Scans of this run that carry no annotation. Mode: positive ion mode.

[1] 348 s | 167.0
96.9, 27 | 125.0, 31 | 126.0, 100 | 129.9, 25 | 134.0, 29 | 137.0, 31 | 144.0, 81 | 156.0, 20 | 162.0, 24 | 163.0, 34

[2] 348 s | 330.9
130.8, 50 | 204.0, 50 | 228.7, 51 | 286.7, 54 | 290.9, 61 | 291.4, 50 | 299.9, 100 | 310.9, 62 | 318.4, 55 | 320.4, 58

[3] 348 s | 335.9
224.9, 42 | 246.9, 33 | 267.9, 35 | 272.9, 35 | 276.9, 48 | 280.9, 38 | 290.1, 36 | 294.9, 100 | 312.9, 36 | 335.9, 52

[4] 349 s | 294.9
136.9, 44 | 156.6, 39 | 199.0, 42 | 213.9, 41 | 214.9, 93 | 216.4, 40 | 240.1, 41 | 254.9, 39 | 260.9, 100 | 273.3, 41

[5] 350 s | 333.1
105.0, 36 | 233.4, 39 | 286.1, 37 | 290.9, 51 | 294.9, 100 | 298.8, 37 | 299.9, 77 | 312.9, 50 | 317.9, 40 | 333.1, 63

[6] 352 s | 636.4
237.2, 46 | 259.1, 32 | 412.9, 32 | 446.9, 40 | 487.3, 51 | 495.4, 100 | 510.8, 37 | 516.8, 40 | 524.6, 34 | 636.4, 52

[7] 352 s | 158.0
107.0, 46 | 107.0, 100 | 116.0, 51 | 117.0, 81 | 124.4, 46 | 125.0, 47 | 125.0, 36 | 134.0, 99 | 134.5, 49 | 143.0, 46

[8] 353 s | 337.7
248.2, 40 | 276.9, 100 | 283.9, 87 | 294.9, 59 | 295.9, 46 | 307.4, 52 | 311.6, 44 | 316.0, 48 | 317.9, 56 | 323.9, 44

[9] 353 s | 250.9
167.9, 13 | 186.9, 13 | 192.9, 13 | 198.9, 34 | 211.0, 14 | 216.9, 31 | 219.9, 14 | 222.4, 15 | 232.9, 16 | 234.9, 100

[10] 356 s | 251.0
111.0, 23 | 177.5, 26 | 196.9, 25 | 198.9, 38 | 212.9, 33 | 216.9, 100 | 232.9, 38 | 233.0, 30 | 234.9, 44 | 251.0, 39

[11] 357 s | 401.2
161.0, 52 | 179.0, 28 | 194.6, 30 | 243.0, 29 | 272.4, 23 | 349.2, 24 | 359.3, 26 | 365.6, 31 | 366.9, 26 | 401.2, 100

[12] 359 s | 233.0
111.0, 74 | 127.0, 44 | 129.5, 76 | 157.9, 40 | 158.9, 40 | 161.0, 69 | 200.9, 68 | 203.9, 42 | 214.9, 74 | 216.9, 100

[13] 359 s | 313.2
232.9, 59 | 263.9, 39 | 270.9, 38 | 272.9, 42 | 276.9, 46 | 284.4, 45 | 289.9, 38 | 294.9, 100 | 295.9, 48 | 312.9, 46

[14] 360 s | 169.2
116.9, 31 | 127.0, 30 | 128.0, 33 | 130.0, 100 | 133.5, 43 | 134.9, 78 | 137.0, 38 | 148.0, 38 | 153.0, 59 | 165.1, 33

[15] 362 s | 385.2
211.1, 47 | 306.3, 46 | 318.9, 100 | 349.1, 48 | 361.2, 57 | 364.9, 76 | 366.2, 54 | 382.9, 54 | 383.3, 50 | 385.2, 100

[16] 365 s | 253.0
198.9, 29 | 203.9, 32 | 214.9, 20 | 216.9, 37 | 217.9, 21 | 218.9, 40 | 219.0, 21 | 219.9, 24 | 230.9, 26 | 234.9, 100

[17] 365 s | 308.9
223.9, 57 | 250.9, 100 | 260.9, 55 | 269.9, 84 | 277.4, 62 | 278.9, 65 | 282.1, 56 | 283.9, 61 | 286.1, 58 | 287.4, 58

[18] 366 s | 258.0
109.3, 24 | 198.9, 25 | 210.9, 25 | 212.9, 25 | 216.9, 43 | 223.1, 31 | 234.9, 100 | 235.6, 26 | 235.9, 29 | 254.0, 28

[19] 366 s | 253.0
198.9, 62 | 216.9, 57 | 227.9, 24 | 230.9, 23 | 230.9, 21 | 232.9, 25 | 235.0, 100 | 239.9, 34 | 250.9, 28 | 253.0, 42

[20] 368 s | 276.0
198.9, 30 | 214.9, 30 | 216.9, 49 | 217.9, 38 | 231.9, 27 | 235.0, 100 | 236.0, 28 | 236.9, 30 | 250.9, 26 | 253.0, 58

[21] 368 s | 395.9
289.7, 52 | 294.4, 52 | 295.9, 60 | 318.9, 48 | 328.9, 65 | 338.9, 48 | 356.9, 49 | 360.9, 50 | 377.9, 100 | 379.9, 53

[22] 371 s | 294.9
149.1, 58 | 162.9, 58 | 214.9, 76 | 218.9, 60 | 232.9, 100 | 245.9, 54 | 257.2, 83 | 260.9, 77 | 269.9, 83 | 270.9, 57

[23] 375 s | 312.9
106.3, 39 | 174.0, 52 | 186.9, 51 | 240.9, 46 | 262.4, 49 | 291.9, 50 | 294.9, 59 | 310.9, 40 | 312.9, 100 | 313.2, 42

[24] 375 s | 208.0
121.0, 46 | 134.9, 44 | 153.0, 62 | 156.6, 60 | 159.2, 47 | 166.0, 48 | 171.0, 56 | 185.0, 100 | 193.0, 59 | 196.9, 65

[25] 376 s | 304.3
254.9, 54 | 264.1, 66 | 265.9, 100 | 270.9, 54 | 272.4, 52 | 276.4, 55 | 286.4, 56 | 290.9, 47 | 302.3, 56 | 304.3, 88

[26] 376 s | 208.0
153.0, 44 | 167.0, 48 | 170.0, 48 | 175.0, 66 | 178.2, 55 | 185.0, 100 | 186.6, 46 | 192.6, 47 | 193.0, 90 | 198.6, 45

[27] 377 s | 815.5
391.2, 23 | 440.3, 35 | 584.8, 26 | 631.4, 26 | 632.8, 22 | 671.4, 39 | 681.7, 36 | 706.2, 29 | 815.5, 100 | 815.6, 50

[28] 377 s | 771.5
391.7, 24 | 534.8, 22 | 616.1, 27 | 629.3, 29 | 659.7, 22 | 680.7, 31 | 690.4, 25 | 702.7, 21 | 705.7, 22 | 771.5, 100

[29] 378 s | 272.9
216.9, 30 | 222.6, 27 | 232.9, 46 | 235.0, 100 | 238.6, 25 | 246.9, 25 | 252.1, 31 | 253.0, 42 | 258.0, 36 | 263.9, 27

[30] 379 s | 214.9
135.0, 61 | 152.9, 54 | 156.0, 48 | 166.0, 46 | 182.9, 64 | 191.9, 100 | 200.9, 48 | 206.5, 50 | 213.0, 67 | 213.1, 49

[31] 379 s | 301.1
153.0, 25 | 207.9, 28 | 230.9, 42 | 245.9, 31 | 248.9, 41 | 255.6, 30 | 256.0, 28 | 264.2, 33 | 291.9, 30 | 301.1, 100

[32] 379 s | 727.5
308.9, 14 | 330.3, 14 | 480.8, 14 | 586.8, 15 | 648.8, 21 | 653.2, 17 | 670.7, 13 | 679.1, 14 | 719.1, 23 | 727.5, 100

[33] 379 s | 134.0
98.9, 13 | 106.0, 44 | 107.0, 39 | 116.6, 11 | 125.0, 100 | 125.0, 20

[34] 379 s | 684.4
287.2, 43 | 489.8, 45 | 537.0, 55 | 598.4, 52 | 598.9, 47 | 612.8, 42 | 616.2, 48 | 636.7, 43 | 643.7, 39 | 684.4, 100

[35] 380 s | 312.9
186.9, 49 | 260.4, 44 | 260.9, 40 | 268.9, 35 | 274.0, 37 | 276.9, 53 | 281.9, 39 | 289.9, 35 | 294.9, 100 | 311.2, 35

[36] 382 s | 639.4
235.8, 15 | 287.1, 16 | 391.4, 17 | 428.9, 14 | 439.3, 15 | 490.8, 13 | 512.1, 17 | 553.3, 14 | 574.3, 17 | 639.4, 100

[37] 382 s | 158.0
99.0, 27 | 107.0, 100 | 116.0, 28 | 117.0, 25 | 125.0, 30 | 134.0, 37 | 143.0, 28 | 145.5, 50 | 146.0, 26 | 151.5, 22

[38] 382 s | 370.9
175.2, 57 | 204.5, 56 | 294.4, 61 | 299.9, 53 | 303.9, 59 | 320.9, 65 | 354.9, 100 | 357.9, 60 | 368.9, 54 | 371.2, 80

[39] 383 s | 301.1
154.9, 48 | 190.9, 48 | 214.0, 49 | 244.4, 48 | 245.9, 55 | 252.1, 48 | 275.6, 49 | 276.6, 52 | 284.2, 52 | 301.1, 100

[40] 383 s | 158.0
107.0, 65 | 117.0, 100 | 125.0, 42 | 128.5, 46 | 134.0, 49 | 134.5, 37 | 139.0, 53 | 143.0, 91 | 143.5, 47 | 155.5, 46

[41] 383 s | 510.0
214.3, 38 | 367.3, 26 | 368.9, 42 | 372.8, 33 | 406.8, 27 | 419.8, 33 | 448.9, 30 | 449.8, 29 | 507.3, 100 | 508.3, 64

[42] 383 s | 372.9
134.5, 57 | 180.9, 56 | 181.4, 56 | 234.9, 57 | 264.9, 52 | 275.9, 100 | 329.9, 57 | 338.9, 59 | 350.2, 50 | 372.9, 61

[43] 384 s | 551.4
111.0, 21 | 186.1, 22 | 196.9, 20 | 215.1, 19 | 447.1, 23 | 464.7, 29 | 465.2, 19 | 473.3, 23 | 480.5, 21 | 551.4, 100

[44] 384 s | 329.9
227.9, 75 | 257.4, 68 | 263.9, 62 | 284.9, 62 | 286.9, 60 | 293.3, 59 | 304.9, 56 | 306.9, 61 | 328.2, 100 | 329.9, 64

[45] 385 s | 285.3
151.1, 53 | 206.9, 55 | 238.5, 61 | 243.9, 50 | 244.9, 61 | 260.9, 51 | 262.9, 100 | 269.9, 94 | 271.1, 53 | 285.3, 81

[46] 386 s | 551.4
339.2, 17 | 348.9, 12 | 449.3, 12 | 451.5, 12 | 467.8, 14 | 491.2, 17 | 548.4, 11 | 549.5, 12 | 551.4, 100 | 551.4, 14

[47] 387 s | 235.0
183.4, 30 | 185.9, 29 | 188.0, 32 | 191.9, 31 | 198.6, 34 | 200.9, 65 | 202.4, 32 | 203.0, 32 | 216.9, 36 | 235.0, 100

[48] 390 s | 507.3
243.1, 18 | 372.9, 12 | 376.9, 12 | 382.9, 12 | 425.4, 14 | 439.7, 14 | 460.8, 13 | 465.8, 12 | 477.8, 13 | 507.3, 100

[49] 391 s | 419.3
199.4, 52 | 311.9, 52 | 347.9, 47 | 348.1, 52 | 350.9, 67 | 352.9, 53 | 355.9, 56 | 376.0, 48 | 388.9, 52 | 419.3, 100

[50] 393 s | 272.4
157.0, 36 | 200.0, 30 | 218.7, 30 | 226.9, 32 | 235.0, 100 | 242.4, 30 | 245.9, 30 | 250.9, 38 | 261.9, 31 | 269.9, 35

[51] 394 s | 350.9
163.0, 43 | 253.9, 42 | 289.9, 49 | 292.0, 46 | 301.4, 49 | 303.4, 46 | 311.9, 41 | 311.9, 46 | 329.9, 100 | 339.9, 43

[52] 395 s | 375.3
231.9, 25 | 232.9, 30 | 252.4, 26 | 271.0, 25 | 290.9, 29 | 295.3, 31 | 308.9, 38 | 317.6, 28 | 318.9, 33 | 375.3, 100

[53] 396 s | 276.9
96.6, 24 | 178.1, 22 | 184.5, 24 | 199.0, 28 | 216.9, 30 | 224.9, 26 | 235.0, 100 | 237.0, 29 | 258.0, 31 | 277.2, 31

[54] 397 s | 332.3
240.3, 37 | 255.9, 27 | 258.9, 29 | 270.9, 33 | 294.9, 45 | 296.4, 33 | 300.4, 29 | 308.9, 67 | 332.2, 30 | 332.3, 100

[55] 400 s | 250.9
125.4, 26 | 173.9, 25 | 186.4, 24 | 207.5, 33 | 208.9, 37 | 216.9, 37 | 222.9, 24 | 226.9, 27 | 235.0, 100 | 237.6, 25

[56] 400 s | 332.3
248.9, 50 | 275.4, 41 | 276.9, 57 | 298.9, 42 | 300.4, 49 | 303.9, 45 | 307.2, 55 | 309.9, 43 | 315.6, 60 | 332.3, 100

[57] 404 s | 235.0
157.0, 33 | 173.9, 30 | 177.9, 30 | 196.2, 32 | 202.1, 32 | 209.9, 47 | 216.9, 34 | 232.9, 33 | 234.6, 29 | 235.0, 100

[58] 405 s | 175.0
102.1, 62 | 107.0, 83 | 111.0, 54 | 116.9, 51 | 133.4, 59 | 142.9, 47 | 157.0, 95 | 158.0, 100 | 166.0, 51 | 175.0, 75

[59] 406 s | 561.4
271.9, 45 | 273.0, 45 | 381.6, 45 | 401.2, 38 | 438.9, 41 | 462.0, 48 | 479.4, 49 | 502.8, 56 | 541.0, 45 | 561.4, 100

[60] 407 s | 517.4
333.8, 25 | 344.3, 22 | 373.9, 22 | 422.8, 24 | 424.9, 29 | 432.1, 29 | 450.8, 23 | 456.8, 23 | 481.4, 23 | 517.4, 100

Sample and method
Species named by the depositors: Montastraea annularis
Mass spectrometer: maXis
Sample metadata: method: maXis
Data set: M annularis microbial community isolates
Keywords: proteomics
